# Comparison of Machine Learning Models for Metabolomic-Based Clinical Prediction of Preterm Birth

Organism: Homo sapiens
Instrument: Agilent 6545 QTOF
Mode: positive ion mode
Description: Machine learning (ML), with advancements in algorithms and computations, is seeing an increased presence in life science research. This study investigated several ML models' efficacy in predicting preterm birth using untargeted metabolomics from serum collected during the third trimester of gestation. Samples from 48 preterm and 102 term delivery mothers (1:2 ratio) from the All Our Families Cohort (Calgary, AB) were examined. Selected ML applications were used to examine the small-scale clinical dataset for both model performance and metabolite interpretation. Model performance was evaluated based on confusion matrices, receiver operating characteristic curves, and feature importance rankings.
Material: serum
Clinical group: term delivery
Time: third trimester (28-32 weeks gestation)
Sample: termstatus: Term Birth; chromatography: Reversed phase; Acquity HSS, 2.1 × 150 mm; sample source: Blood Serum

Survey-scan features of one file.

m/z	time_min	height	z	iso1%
583.309	4.37	6.4e2	-	-
450.742	4.37	6.0e2	-	-
189.050	4.37	5.8e2	-	-
273.094	4.37	5.7e2	-	-
196.094	4.37	3.5e3	-	-
620.339	4.37	6.5e2	-	-
136.075	4.37	6.1e2	-	-
243.119	4.37	5.5e2	-	-
99.080	4.37	5.0e2	-	-
497.773	4.38	8.4e2	-	-
69.994	4.38	5.2e2	-	-
764.436	4.38	1.5e3	-	-
120.056	4.38	7.0e2	-	-
213.110	4.39	2.9e3	-	-
253.104	4.39	2.0e3	-	-
166.122	4.39	7.9e2	-	-
528.288	4.39	5.4e2	-	-
419.755	4.39	8.7e2	2	68
497.272	4.40	1.7e3	-	-
173.107	4.40	9.0e2	-	-
477.305	4.41	2.3e3	-	-
161.057	4.41	1.2e3	-	-
427.753	4.41	5.3e2	-	-
239.088	4.41	2.5e3	1	14
377.176	4.41	1.6e3	-	-
506.778	4.41	5.9e2	-	-
284.146	4.42	8.4e2	-	-
521.255	4.42	6.2e2	-	-
498.275	4.42	5.4e2	-	-
501.293	4.42	1.4e3	-	-
235.070	4.42	7.8e2	-	-
609.789	4.43	1.1e3	2	67
663.381	4.43	7.3e2	-	-
183.101	4.43	1.1e3	-	-
478.308	4.43	6.6e2	-	-
111.116	4.43	5.3e2	-	-
225.073	4.44	1.4e3	-	-
486.280	4.44	7.5e2	1	47
303.166	4.44	7.3e2	-	-
747.418	4.44	5.1e2	-	-
255.119	4.44	1.1e3	-	-
475.791	4.44	6.9e2	-	-
989.565	4.45	2.1e3	1	54
892.512	4.45	1.1e3	-	-
516.758	4.45	1.1e3	2	61
171.100	4.45	8.5e2	-	-
263.114	4.45	8.2e2	3	40
275.136	4.46	3.2e3	1	13
394.167	4.46	5.0e2	-	-
475.289	4.46	1.0e3	-	-
583.824	4.46	5.5e2	-	-
927.527	4.46	5.5e2	-	-
504.278	4.46	5.1e2	-	-
257.098	4.47	2.9e3	-	-
506.277	4.47	8.7e2	-	-
615.847	4.47	5.1e2	-	-
209.114	4.47	1.1e3	-	-
258.131	4.47	8.3e2	-	-
483.286	4.47	5.5e2	-	-
874.502	4.48	2.5e3	-	-
254.174	4.48	6.5e2	-	-
505.272	4.48	5.3e2	2	58
285.129	4.48	7.5e2	-	-
562.312	4.48	6.7e2	-	-
407.223	4.49	3.2e3	1	20
223.153	4.49	8.0e2	-	-
331.171	4.49	7.9e2	-	-
251.088	4.49	5.7e2	-	-
552.806	4.49	1.6e3	1	32
848.486	4.49	1.3e3	1	49
875.503	4.49	1.2e3	-	-
240.179	4.49	9.7e2	-	-
205.083	4.49	9.6e2	-	-
541.814	4.49	7.4e2	-	-
217.106	4.49	5.8e2	-	-
494.274	4.49	5.1e2	-	-
530.823	4.50	9.2e2	-	-
174.127	4.50	3.0e3	1	11
185.128	4.50	2.5e3	1	11
241.104	4.50	2.0e3	-	-
120.080	4.50	8.6e2	-	-
344.193	4.50	6.6e2	-	-
179.067	4.50	5.3e2	-	-
175.075	4.51	1.7e3	-	-
194.115	4.51	7.0e2	-	-
254.136	4.51	5.7e2	-	-
561.810	4.53	1.1e3	-	-
511.286	4.53	9.2e2	-	-
207.098	4.53	1.4e3	-	-
731.407	4.53	5.9e2	-	-
566.329	4.54	2.9e3	-	-
197.115	4.54	1.7e3	-	-
985.570	4.54	1.5e3	-	-
542.314	4.54	5.2e2	-	-
608.340	4.54	1.8e3	1	40
553.307	4.54	1.0e3	-	-
531.325	4.54	6.8e2	-	-
476.266	4.54	6.0e2	-	-
568.788	4.54	5.4e2	-	-
560.807	4.55	6.2e2	-	-
565.281	4.55	5.6e2	-	-
857.485	4.55	5.4e2	-	-
858.486	4.55	5.1e2	-	-
313.664	4.56	6.9e2	-	-
586.859	4.57	6.1e2	-	-
210.109	4.57	3.3e3	-	-
229.105	4.57	2.5e3	-	-
269.099	4.57	2.1e3	-	-
386.204	4.57	1.9e3	1	23
617.345	4.57	1.3e3	2	61
986.571	4.57	1.1e3	1	37
294.690	4.57	1.0e3	2	40
248.125	4.57	9.1e2	-	-
123.044	4.57	6.4e2	-	-
559.812	4.57	5.6e2	-	-
253.141	4.57	5.4e2	-	-
180.102	4.57	5.1e2	-	-
213.073	4.57	5.1e2	-	-
421.202	4.58	8.6e2	-	-
170.118	4.58	6.7e2	-	-
588.373	4.58	2.3e3	1	30
567.329	4.58	9.1e2	-	-
224.127	4.58	8.1e2	-	-
240.156	4.58	7.8e2	-	-
358.208	4.59	1.1e3	-	-
777.447	4.59	5.0e2	-	-
257.135	4.59	1.4e3	-	-
129.091	4.59	1.2e3	-	-
608.841	4.59	1.1e3	-	-
586.357	4.59	8.5e2	1	38
525.287	4.60	2.8e3	1	23
199.131	4.60	7.8e2	-	-
196.095	4.60	7.4e2	-	-
324.143	4.60	5.9e2	-	-
605.340	4.60	5.3e2	2	63
273.130	4.60	2.1e3	1	15
616.342	4.60	6.0e2	-	-
347.166	4.61	3.6e3	1	13
615.346	4.62	5.6e2	-	-
402.234	4.62	2.0e3	1	18
138.062	4.62	6.3e2	-	-
481.276	4.62	6.0e2	-	-
642.391	4.62	5.2e2	-	-
929.544	4.63	3.4e3	1	48
255.120	4.63	2.2e3	1	14
672.879	4.63	1.0e3	-	-
331.209	4.63	3.3e3	1	16
249.109	4.63	2.8e3	1	14
150.089	4.63	1.4e3	-	-
239.070	4.63	1.1e3	-	-
211.143	4.63	8.6e2	-	-
58.065	4.63	8.5e2	-	-
104.044	4.63	7.7e2	-	-
227.089	4.63	7.0e2	-	-
193.083	4.64	3.6e3	1	10
239.088	4.64	2.2e3	1	15
117.549	4.64	2.0e3	-	-
128.107	4.64	1.4e3	-	-
774.448	4.64	5.1e2	-	-
673.380	4.64	8.1e2	-	-
451.249	4.65	1.9e3	1	20
469.277	4.65	8.3e2	1	37
221.078	4.65	3.2e3	1	11
225.073	4.65	2.2e3	-	-
203.044	4.65	1.6e3	-	-
663.874	4.65	1.4e3	2	89
139.075	4.65	6.8e2	-	-
192.101	4.65	6.0e2	-	-
243.114	4.66	5.5e2	-	-
195.099	4.67	3.3e3	-	-
641.890	4.67	6.8e2	-	-
609.308	4.67	5.9e2	-	-
680.389	4.67	5.0e2	-	-
372.257	4.68	6.5e2	-	-
664.878	4.68	6.2e2	-	-
375.197	4.68	5.1e2	-	-
183.062	4.68	3.1e3	-	-
719.909	4.68	1.3e3	1	25
750.928	4.68	6.3e2	-	-
205.044	4.69	9.8e2	-	-
233.114	4.69	8.8e2	-	-
622.355	4.69	7.6e2	-	-
167.106	4.69	5.8e2	-	-
279.119	4.69	5.3e2	-	-
350.224	4.69	9.5e2	-	-
120.531	4.69	6.3e2	-	-
733.422	4.69	6.1e2	-	-
283.151	4.70	3.6e3	1	14
719.408	4.70	1.7e3	-	-
699.440	4.70	7.9e2	-	-
262.089	4.70	6.4e2	-	-
679.886	4.70	5.1e2	-	-
531.801	4.70	6.4e2	-	-
671.876	4.70	6.4e2	2	71
842.475	4.70	5.5e2	-	-
697.423	4.70	5.4e2	-	-
163.549	4.71	2.8e3	2	17
728.413	4.71	1.3e3	-	-
257.135	4.71	1.2e3	-	-
291.080	4.71	8.5e2	-	-
